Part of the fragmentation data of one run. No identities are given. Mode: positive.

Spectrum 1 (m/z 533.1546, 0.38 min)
182.0340 <17> 191.0384 <26> 200.0440 <26> 242.0526 <4>
261.0290 <7> 263.0605 <20> 272.0659 <40> 279.0370 <5>
281.0709 <21> 321.0482 <13> 332.0867 <6> 344.0850 <11>
353.0917 <31> 362.0965 <100> 363.0605 <5> 363.1013 <7>

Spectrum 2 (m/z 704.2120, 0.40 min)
145.0491 <4> 163.0598 <12> 325.1135 <5> 362.0966 <26>
365.1047 <100> 366.1080 <7>

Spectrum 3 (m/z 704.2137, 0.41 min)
145.0494 <5> 163.0604 <14> 325.1122 <5> 353.0917 <5>
362.0960 <27> 365.1052 <100> 366.1088 <6>

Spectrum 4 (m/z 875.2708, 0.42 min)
362.0967 <100> 363.0991 <6> 533.1545 <13> 533.6564 <5>

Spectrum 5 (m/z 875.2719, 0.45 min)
353.0922 <5> 362.0967 <100> 363.0999 <6> 533.1526 <11>
533.6532 <5>

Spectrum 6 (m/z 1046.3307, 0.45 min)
325.1123 <6> 343.1241 <5> 362.0964 <100> 363.0985 <7>
365.1051 <17> 533.1541 <39> 533.6533 <15> 534.1588 <6>

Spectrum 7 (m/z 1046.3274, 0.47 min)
163.0606 <6> 325.1129 <10> 343.1216 <6> 362.0959 <100>
363.1009 <9> 365.1037 <16> 533.1543 <36> 533.6569 <18>
534.1594 <5>

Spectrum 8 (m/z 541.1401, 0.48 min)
91.0408 <13> 97.0282 <16> 127.0330 <10> 145.0524 <20>
186.9683 <9> 198.9692 <37> 253.0036 <11> 271.0387 <11>
276.9996 <100> 278.0040 <21> 288.9981 <11> 291.0119 <17>
295.0096 <19> 337.0208 <25> 339.0378 <10> 370.0791 <23>
379.0327 <33> 380.0404 <11> 396.0352 <10> 397.0402 <44>
398.0562 <12> 456.0432 <9>

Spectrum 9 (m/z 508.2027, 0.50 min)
120.0814 <100> 121.0829 <8> 131.0487 <7> 145.0480 <5>
149.0589 <6> 166.0863 <86> 167.0897 <6> 365.1043 <14>

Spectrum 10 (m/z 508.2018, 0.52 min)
120.0807 <100> 121.0832 <12> 145.0507 <4> 166.0854 <54>
365.1069 <14>

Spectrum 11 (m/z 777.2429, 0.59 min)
201.0082 <4> 264.0685 <13> 276.9968 <9> 337.0251 <6>
353.0917 <10> 362.0970 <100> 363.0998 <6> 365.1078 <8>
397.0429 <11> 415.0560 <4> 433.0213 <28> 435.0109 <8>
435.1267 <34> 436.0117 <7> 436.1258 <12>

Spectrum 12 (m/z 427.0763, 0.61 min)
124.9969 <9> 134.9964 <7> 140.9873 <9> 143.0002 <12>
158.9955 <12> 168.0633 <6> 171.0078 <6> 177.0037 <7>
189.0038 <16> 195.0146 <9> 200.0488 <8> 201.0084 <29>
213.0079 <11> 219.0144 <22> 237.0342 <9> 255.0331 <10>
261.0285 <54> 279.0395 <100> 280.0404 <11> 297.0531 <9>
321.0453 <21> 362.0960 <6>

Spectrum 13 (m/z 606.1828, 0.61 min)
115.0339 <5> 171.0513 <5> 191.0386 <6> 198.9935 <7>
200.0434 <16> 242.0556 <6> 251.0669 <5> 261.0251 <5>
263.0669 <9> 264.0675 <28> 272.0631 <10> 273.0843 <14>
279.0451 <7> 281.0707 <13> 332.0833 <5> 344.0945 <6>
353.0922 <21> 362.0956 <100> 363.0985 <13> 364.1035 <5>
365.1053 <16> 435.1199 <12>

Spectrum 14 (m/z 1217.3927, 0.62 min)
163.0602 <4> 204.0883 <4> 325.1144 <11> 343.1258 <11>
360.1504 <6> 362.0975 <100> 363.1020 <16> 365.1038 <20>
366.1346 <6> 387.0978 <5> 533.1522 <82> 533.6561 <43>
534.1579 <16> 535.1419 <5> 704.2126 <12> 876.3022 <10>

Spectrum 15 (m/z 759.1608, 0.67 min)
219.0126 <7> 261.0272 <26> 279.0397 <61> 321.0488 <70>
322.0546 <7> 324.9958 <6> 331.0121 <6> 349.0256 <8>
368.9994 <6> 393.0731 <8> 417.0474 <35> 419.0353 <18>
435.0588 <55> 436.0592 <6> 437.0501 <11> 437.0752 <11>
438.0520 <6> 483.1012 <100> 484.1022 <21> 603.1483 <44>
604.1394 <18> 605.1574 <6>

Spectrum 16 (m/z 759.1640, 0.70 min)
261.0284 <13> 279.0375 <54> 281.0352 <5> 315.0588 <5>
321.0517 <42> 365.1072 <8> 393.0719 <10> 394.0773 <8>
417.0543 <18> 418.0532 <5> 421.0443 <7> 435.0621 <47>
437.0553 <19> 446.3666 <4> 483.1004 <100> 484.1096 <18>
484.4110 <5> 485.1682 <6> 511.0013 <5> 603.1418 <27>
604.1409 <6> 693.0458 <4>

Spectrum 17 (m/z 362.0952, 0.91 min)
97.0297 <44> 105.0352 <43> 145.0494 <84> 153.0705 <31>
164.0229 <55> 181.0688 <36> 182.0307 <30> 189.0066 <36>
194.9985 <37> 199.0805 <30> 215.0253 <31> 221.1048 <30>
232.0765 <34> 261.0446 <37> 277.0618 <38> 279.0406 <100>
279.9662 <45> 290.0471 <37> 303.1912 <37> 333.2487 <39>
353.0923 <29>

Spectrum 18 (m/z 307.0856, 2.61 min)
96.0684 <11> 105.0464 <7> 108.0432 <20> 120.0443 <23>
121.0470 <6> 122.0720 <10> 123.0796 <41> 124.0895 <42>
136.0391 <20> 136.1054 <6> 148.0472 <7> 184.0036 <35>
186.0318 <16> 196.0056 <7> 204.0441 <100> 213.1137 <19>
234.9533 <6> 241.1073 <95> 242.1114 <14> 254.8980 <6>
271.1875 <9> 307.0887 <79>

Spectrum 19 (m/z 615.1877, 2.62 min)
115.0412 <4> 115.0853 <4> 204.0413 <4> 279.0911 <6>
301.0710 <27> 302.0796 <10> 337.1049 <100> 338.1058 <26>
338.3738 <4> 339.1122 <8> 410.0473 <5> 475.8206 <4>
533.5104 <4> 586.6544 <4>

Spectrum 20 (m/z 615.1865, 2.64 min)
115.0351 <4> 226.0291 <5> 301.0713 <17> 306.9661 <6>
323.0544 <7> 337.1057 <100> 338.1049 <23> 353.0147 <6>
353.0517 <7> 375.1754 <5> 378.1287 <5> 398.9525 <6>
411.0012 <5> 487.8278 <5> 491.0510 <4> 503.0330 <5>
525.0822 <5>

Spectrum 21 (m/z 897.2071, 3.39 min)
116.0703 <33> 183.1463 <28> 187.1067 <24> 197.1642 <22>
211.1454 <20> 240.1341 <30> 244.1289 <13> 295.1394 <15>
298.1801 <23> 313.1483 <23> 314.1524 <15> 353.2164 <18>
370.1689 <23> 371.2287 <100> 372.2251 <12> 413.2082 <23>
441.2094 <16> 556.2690 <15> 696.3286 <14> 868.1904 <17>
868.4443 <15> 868.7007 <12>

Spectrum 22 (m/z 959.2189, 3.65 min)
143.1225 <4> 183.1515 <18> 189.1270 <6> 211.1442 <30>
286.1398 <6> 286.1764 <100> 287.1802 <15> 810.0341 <4>
858.4245 <4> 858.6658 <6> 858.9163 <7> 859.4140 <6>

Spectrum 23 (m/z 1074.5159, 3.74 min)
84.0472 <4> 183.1456 <16> 189.1213 <4> 211.1443 <19>
230.1481 <5> 231.1037 <5> 286.1753 <100> 287.1780 <20>
347.1297 <4> 385.2423 <12> 701.7972 <4> 786.8839 <4>
807.0331 <4> 847.3914 <5> 857.6281 <4> 868.3749 <5>
896.4055 <5> 939.7706 <5> 979.1378 <8> 1059.4706 <5>
1065.4845 <4>

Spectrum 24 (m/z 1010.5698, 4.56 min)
169.1329 <98> 183.1519 <45> 197.1283 <74> 205.1198 <69>
230.1146 <86> 280.1653 <94> 298.1802 <75> 313.2041 <38>
315.2015 <51> 325.1854 <100> 396.2227 <83> 448.2256 <52>
509.3127 <59> 572.3325 <96> 572.8343 <62> 615.3705 <41>
622.3896 <42> 636.3622 <38> 679.4244 <41> 730.4235 <38>
862.4780 <78> 939.5386 <38>

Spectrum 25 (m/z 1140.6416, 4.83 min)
169.1319 <22> 183.1486 <36> 197.1265 <27> 226.1188 <100>
323.1713 <45> 327.1664 <25> 354.1716 <25> 355.2304 <23>
436.2542 <30> 440.2461 <47> 453.2438 <24> 511.2911 <62>
598.2981 <26> 624.3664 <60> 625.3730 <26> 697.3722 <49>
721.4149 <22> 862.4745 <25> 889.5217 <22> 946.5401 <25>
1051.6040 <36> 1052.5957 <28>

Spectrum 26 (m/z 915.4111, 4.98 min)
129.1041 <23> 183.1133 <22> 183.1516 <39> 197.1290 <14>
200.1383 <18> 211.1444 <36> 226.1186 <100> 227.1251 <15>
242.1462 <14> 245.1309 <17> 261.1246 <13> 280.1641 <14>
295.1842 <14> 323.1709 <40> 354.1782 <19> 436.2541 <22>
453.2458 <16> 470.2429 <15> 511.2897 <20> 512.2852 <14>
663.4116 <14> 862.4939 <15>

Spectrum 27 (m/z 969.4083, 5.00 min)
101.0730 <22> 115.0888 <27> 120.0803 <19> 138.0533 <37>
183.1505 <32> 197.1303 <21> 198.1253 <22> 204.0866 <59>
211.1457 <50> 226.1198 <100> 295.1780 <20> 309.1579 <22>
323.1733 <34> 327.1678 <18> 339.2083 <20> 354.1739 <26>
366.1409 <41> 436.2542 <20> 453.2387 <18> 473.2410 <21>
511.2903 <19> 873.5599 <25>

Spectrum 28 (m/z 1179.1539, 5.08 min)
136.0732 <16> 183.1479 <27> 211.1423 <29> 226.1191 <100>
227.1130 <19> 309.1572 <15> 323.1696 <51> 324.1744 <14>
327.1713 <27> 341.1853 <59> 436.2523 <49> 452.2889 <20>
470.2428 <25> 507.2151 <14> 511.2812 <15> 598.3052 <15>
599.2927 <14> 624.3745 <38> 906.4814 <17> 946.5532 <19>
1059.6161 <31> 1060.6207 <16>

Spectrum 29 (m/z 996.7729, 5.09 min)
101.0725 <13> 115.0907 <18> 136.0750 <14> 183.1494 <46>
197.1278 <16> 198.1242 <14> 211.1442 <21> 217.1325 <14>
226.1183 <100> 226.1530 <18> 227.1161 <12> 245.1318 <14>
252.1094 <14> 260.1042 <12> 268.1669 <11> 323.1711 <18>
354.1761 <12> 436.2548 <22> 453.2474 <17> 507.2181 <12>
624.3702 <14> 753.4501 <12>

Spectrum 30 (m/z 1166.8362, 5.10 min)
183.1490 <62> 198.1240 <23> 211.1449 <54> 226.1186 <100>
309.1529 <20> 323.1703 <49> 327.1665 <19> 342.1852 <18>
436.2567 <37> 453.2428 <19> 470.2416 <26> 484.7864 <19>
511.2842 <28> 598.3021 <29> 624.3730 <27> 626.3807 <17>
640.3804 <37> 697.3741 <21> 862.4758 <23> 1015.8240 <19>
1059.6227 <22> 1143.6509 <19>

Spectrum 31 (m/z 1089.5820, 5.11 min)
86.0978 <21> 136.0755 <15> 169.1322 <18> 183.1484 <26>
197.1279 <18> 211.1435 <55> 212.1420 <15> 226.1190 <100>
227.1004 <22> 245.1289 <16> 327.1657 <14> 354.1736 <25>
436.2484 <47> 453.2458 <24> 470.2407 <16> 473.2460 <16>
507.2226 <17> 511.2841 <18> 566.3337 <25> 697.3629 <17>
785.9383 <16> 872.8958 <15>

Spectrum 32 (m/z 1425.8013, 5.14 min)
115.0844 <16> 183.1487 <23> 211.1424 <33> 226.1183 <100>
227.1199 <16> 240.0977 <15> 323.1729 <26> 327.1673 <14>
408.2619 <22> 422.2373 <12> 436.2520 <87> 437.2606 <16>
440.2483 <13> 470.2419 <15> 511.2860 <19> 596.3748 <13>
598.3068 <15> 624.3691 <31> 640.3770 <18> 697.3632 <20>
834.5115 <13> 1059.6117 <15>

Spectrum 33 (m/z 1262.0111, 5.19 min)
155.1168 <23> 203.1194 <63> 211.1445 <27> 226.1176 <100>
226.1568 <31> 227.1219 <38> 231.1147 <24> 257.1245 <23>
310.2155 <23> 327.1661 <41> 388.1641 <25> 427.2365 <23>
436.2561 <67> 452.2859 <24> 470.2452 <39> 511.2862 <43>
598.3088 <24> 624.3668 <25> 697.3649 <25> 1059.6151 <34>
1060.6307 <23> 1144.6362 <24>

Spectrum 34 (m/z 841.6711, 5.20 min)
110.0715 <20> 169.1325 <34> 183.1517 <50> 197.1269 <17>
203.1187 <59> 211.1432 <61> 217.1328 <20> 226.1200 <100>
233.1269 <31> 245.1308 <22> 252.1094 <18> 308.1973 <19>
323.1709 <31> 324.2233 <18> 327.1606 <21> 354.1778 <24>
438.3106 <33> 448.2280 <23> 511.2887 <19> 624.3680 <27>
691.3524 <18> 697.3724 <21>

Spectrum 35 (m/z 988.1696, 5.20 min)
101.0728 <14> 110.0709 <17> 155.1165 <17> 183.1503 <27>
198.1221 <24> 211.1429 <38> 226.1175 <100> 226.1594 <16>
323.1705 <29> 325.1896 <15> 327.1667 <19> 354.1772 <14>
410.2375 <15> 436.2476 <16> 453.2430 <13> 470.2453 <15>
507.2205 <24> 584.3373 <16> 598.3043 <17> 624.3683 <26>
641.3871 <14> 697.3651 <16>

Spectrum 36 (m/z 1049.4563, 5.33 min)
136.0760 <13> 155.1195 <13> 169.0985 <13> 183.1478 <41>
197.1286 <13> 198.1211 <19> 211.1458 <37> 226.1192 <100>
231.1167 <15> 268.1626 <23> 318.1419 <13> 323.1733 <30>
340.1664 <16> 354.1765 <15> 356.1948 <15> 363.1631 <14>
436.2531 <28> 453.2416 <13> 511.2895 <18> 566.3250 <14>
598.2943 <17> 624.3708 <23>

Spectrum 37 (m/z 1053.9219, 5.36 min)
155.1165 <17> 169.1329 <22> 183.1479 <78> 197.1273 <16>
198.1268 <17> 203.1227 <36> 207.1133 <17> 211.1444 <50>
226.1201 <100> 226.1566 <20> 227.1188 <26> 257.1263 <18>
260.1080 <22> 323.1720 <35> 354.1789 <36> 436.2562 <28>
453.2374 <25> 511.2856 <21> 598.3094 <22> 624.3732 <28>
836.5213 <17> 905.4903 <19>

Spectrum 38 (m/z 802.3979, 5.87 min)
173.0002 <4> 184.0691 <4> 220.0382 <26> 231.0209 <4>
268.0575 <4> 337.2735 <100> 338.2785 <17> 350.1590 <5>
402.9286 <5> 430.1033 <7> 448.1176 <4> 556.3002 <7>
671.8588 <5>

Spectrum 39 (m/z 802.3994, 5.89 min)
145.0221 <7> 152.0661 <8> 197.0753 <9> 220.0370 <44>
241.0748 <6> 250.0489 <11> 257.0947 <6> 268.0537 <13>
283.1360 <7> 300.8643 <7> 337.2760 <100> 338.2791 <15>
430.1205 <7> 437.1938 <11> 438.2030 <8> 466.1296 <16>
540.1653 <10> 556.3043 <13> 567.5444 <9> 682.9804 <7>
766.3817 <11> 802.3951 <8>

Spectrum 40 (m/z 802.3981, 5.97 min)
122.0639 <8> 134.0616 <10> 140.0722 <9> 152.0706 <22>
188.0959 <8> 220.0375 <18> 294.0738 <17> 337.2719 <100>
338.2775 <29> 350.1403 <7> 460.2828 <6> 478.3041 <9>
538.2913 <24> 539.2921 <14> 556.3028 <92> 557.3092 <32>
568.3033 <7> 586.3089 <23> 604.3278 <19> 605.3295 <9>
766.3705 <9> 784.3945 <8>

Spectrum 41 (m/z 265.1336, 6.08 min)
112.0143 <4> 120.9611 <5> 153.0048 <4> 184.9553 <4>
191.0698 <4> 192.9582 <4> 211.1001 <21> 212.0988 <5>
215.0990 <4> 216.9740 <5> 229.1160 <24> 230.1298 <4>
247.1229 <69> 248.1319 <9> 249.1121 <4> 265.1314 <100>

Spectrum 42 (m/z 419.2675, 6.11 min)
211.1002 <12> 229.1115 <18> 247.1215 <62> 248.1237 <5>
265.1313 <100> 266.1348 <9> 283.1418 <12>

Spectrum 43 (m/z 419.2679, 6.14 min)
211.1005 <10> 229.1102 <18> 247.1213 <60> 248.1262 <5>
265.1321 <100> 266.1349 <7> 283.1458 <14>

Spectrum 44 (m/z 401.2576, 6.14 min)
211.1015 <10> 229.1124 <15> 247.1223 <64> 247.1683 <5>
248.1277 <6> 249.1611 <6> 265.1324 <100> 266.1353 <10>
283.1428 <8>

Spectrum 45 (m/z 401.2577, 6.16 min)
133.9680 <4> 211.0996 <16> 229.1203 <8> 246.0865 <4>
247.0822 <5> 247.1219 <31> 248.1216 <7> 249.1519 <11>
265.1306 <100> 266.1378 <8> 283.1440 <11> 288.1487 <4>

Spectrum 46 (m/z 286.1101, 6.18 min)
111.0804 <8> 113.9647 <7> 128.9623 <6> 146.0936 <9>
150.0933 <6> 165.0629 <6> 202.0748 <6> 208.9696 <6>
209.1389 <6> 211.1001 <16> 223.0204 <7> 227.1984 <6>
229.1085 <19> 247.1198 <100> 248.1317 <6> 249.1299 <11>
263.0941 <9> 265.1296 <80> 266.1358 <13> 267.1390 <8>
281.1117 <7> 283.1399 <19>

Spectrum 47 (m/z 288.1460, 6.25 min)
72.9492 <6> 85.0302 <7> 104.9683 <8> 121.0992 <7>
134.9685 <8> 167.1449 <7> 201.0306 <7> 211.1057 <13>
214.1176 <6> 221.0699 <6> 226.9398 <7> 229.1086 <15>
233.1004 <5> 237.9901 <6> 241.1096 <5> 247.1209 <40>
248.1141 <7> 259.2019 <6> 263.0971 <6> 265.1301 <100>
266.1342 <14> 283.1411 <17>

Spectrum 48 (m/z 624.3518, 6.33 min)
477.9893 <6> 540.0035 <11> 558.0137 <4> 622.0290 <100>

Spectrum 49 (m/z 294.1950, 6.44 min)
75.0126 <6> 98.9774 <6> 110.1075 <6> 112.0289 <8>
112.9945 <7> 131.0007 <48> 149.0112 <32> 149.1320 <5>
167.0214 <32> 185.0307 <5> 203.1877 <5> 219.1721 <6>
223.0498 <51> 227.0492 <5> 233.1083 <5> 239.1301 <7>
240.1330 <6> 241.0538 <8> 257.1433 <38> 257.2076 <5>
275.1512 <100> 277.1593 <6>

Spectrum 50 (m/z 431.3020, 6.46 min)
112.0288 <26> 131.0013 <39> 149.0114 <39> 167.0231 <56>
183.1728 <16> 185.0327 <7> 203.1109 <53> 223.0481 <96>
239.1306 <22> 241.0608 <6> 257.1424 <30> 257.2104 <10>
258.1470 <9> 275.1532 <100> 276.1555 <18> 293.1633 <41>
294.1692 <11> 294.1970 <32> 294.6946 <7> 331.1802 <85>
349.1890 <85> 350.1905 <13>

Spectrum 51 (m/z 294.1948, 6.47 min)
95.0843 <11> 98.9778 <10> 109.1058 <11> 121.0316 <5>
131.0014 <53> 145.0688 <6> 149.0121 <38> 150.0286 <6>
167.0227 <67> 171.0206 <6> 185.0360 <13> 189.0888 <7>
201.1852 <5> 219.1758 <8> 223.0467 <42> 235.1409 <7>
239.1332 <29> 257.1422 <47> 257.2092 <14> 258.1425 <6>
275.1513 <100> 276.1565 <25>

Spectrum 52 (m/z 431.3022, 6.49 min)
105.0685 <8> 109.1032 <12> 111.0236 <9> 131.0024 <42>
149.0122 <30> 167.0219 <50> 201.1212 <9> 203.1102 <24>
223.0500 <98> 241.0569 <8> 257.1453 <45> 257.2148 <11>
275.1519 <100> 276.1556 <12> 293.1703 <52> 294.1637 <9>
294.1935 <36> 295.1974 <12> 331.1790 <75> 335.1677 <9>
349.1854 <32> 351.1955 <9>

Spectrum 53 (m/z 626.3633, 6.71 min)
109.0869 <4> 154.0891 <5> 172.0958 <4> 234.0535 <7>
311.1874 <4> 332.9509 <5> 339.2870 <14> 451.9617 <5>
478.9915 <5> 540.0032 <6> 541.0158 <14> 560.0118 <7>
572.3314 <7> 622.0237 <6> 623.0308 <100> 624.0299 <34>

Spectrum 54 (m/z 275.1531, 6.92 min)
128.9890 <2> 129.0258 <2> 148.0448 <2> 163.0229 <2>
165.0063 <2> 166.0458 <2> 189.0435 <2> 197.1676 <2>
203.0834 <3> 219.1707 <2> 220.0965 <2> 223.1499 <2>
235.1153 <2> 239.1292 <22> 240.1457 <2> 244.0684 <2>
255.1816 <2> 257.1425 <36> 258.1432 <3> 259.1443 <2>
259.1744 <2> 275.1523 <100>

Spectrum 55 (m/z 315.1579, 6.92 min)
239.1320 <17> 251.0699 <5> 257.1426 <17> 261.1351 <5>
263.0903 <4> 269.0805 <5> 271.0972 <7> 273.1183 <5>
275.1528 <100> 276.1601 <8> 293.1627 <33> 309.1329 <7>
311.1729 <9>

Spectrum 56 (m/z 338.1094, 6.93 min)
116.9668 <15> 179.0496 <15> 189.0107 <14> 205.0665 <14>
207.0887 <11> 239.1337 <19> 249.0614 <11> 253.0863 <14>
254.0940 <14> 255.1059 <25> 257.1431 <33> 269.0823 <31>
271.0982 <61> 273.1163 <25> 275.1538 <100> 291.1225 <28>
292.1298 <17> 293.1606 <35> 309.1320 <37> 311.1732 <9>
314.1412 <10> 338.1098 <14>

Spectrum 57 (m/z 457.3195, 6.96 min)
239.1318 <16> 257.1433 <23> 275.1534 <100> 276.1560 <15>
277.1879 <6> 293.1630 <44> 294.1664 <5> 311.1731 <6>

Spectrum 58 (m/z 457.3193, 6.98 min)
239.1307 <13> 257.1418 <17> 275.1527 <100> 276.1561 <9>
277.1862 <7> 293.1642 <37> 294.1656 <6> 311.1749 <7>

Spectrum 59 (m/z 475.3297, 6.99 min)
239.1325 <10> 257.1424 <16> 275.1534 <100> 276.1557 <11>
293.1635 <41> 294.1648 <7> 311.1746 <5>

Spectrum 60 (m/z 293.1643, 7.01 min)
239.1301 <32> 257.1447 <19> 258.1438 <9> 275.1527 <100>
276.1636 <6> 293.1635 <50>

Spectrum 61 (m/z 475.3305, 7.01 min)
239.1329 <14> 257.1423 <22> 275.1526 <100> 276.1567 <16>
293.1634 <54> 294.1652 <6> 311.1797 <5>

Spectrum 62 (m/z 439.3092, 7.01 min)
239.1366 <13> 257.1422 <27> 258.1471 <8> 275.1521 <100>
276.1573 <16> 293.1644 <40> 294.1668 <12> 311.1746 <16>

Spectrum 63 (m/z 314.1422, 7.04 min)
105.0343 <7> 110.9835 <6> 121.0636 <7> 149.0643 <7>
151.0200 <7> 174.9887 <5> 189.0076 <8> 239.1345 <13>
240.1368 <7> 245.1520 <10> 255.0980 <5> 257.1418 <38>
258.1509 <6> 271.0976 <9> 275.1535 <100> 276.1541 <8>
291.1208 <7> 293.1637 <40> 294.1756 <7> 309.1291 <9>
311.1724 <5> 314.1457 <5>

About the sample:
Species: Homo sapiens
Instrument: maXis
Clinical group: healthy
Extract: methanol-water (4:1)
Method: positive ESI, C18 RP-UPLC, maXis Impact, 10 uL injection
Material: breast milk
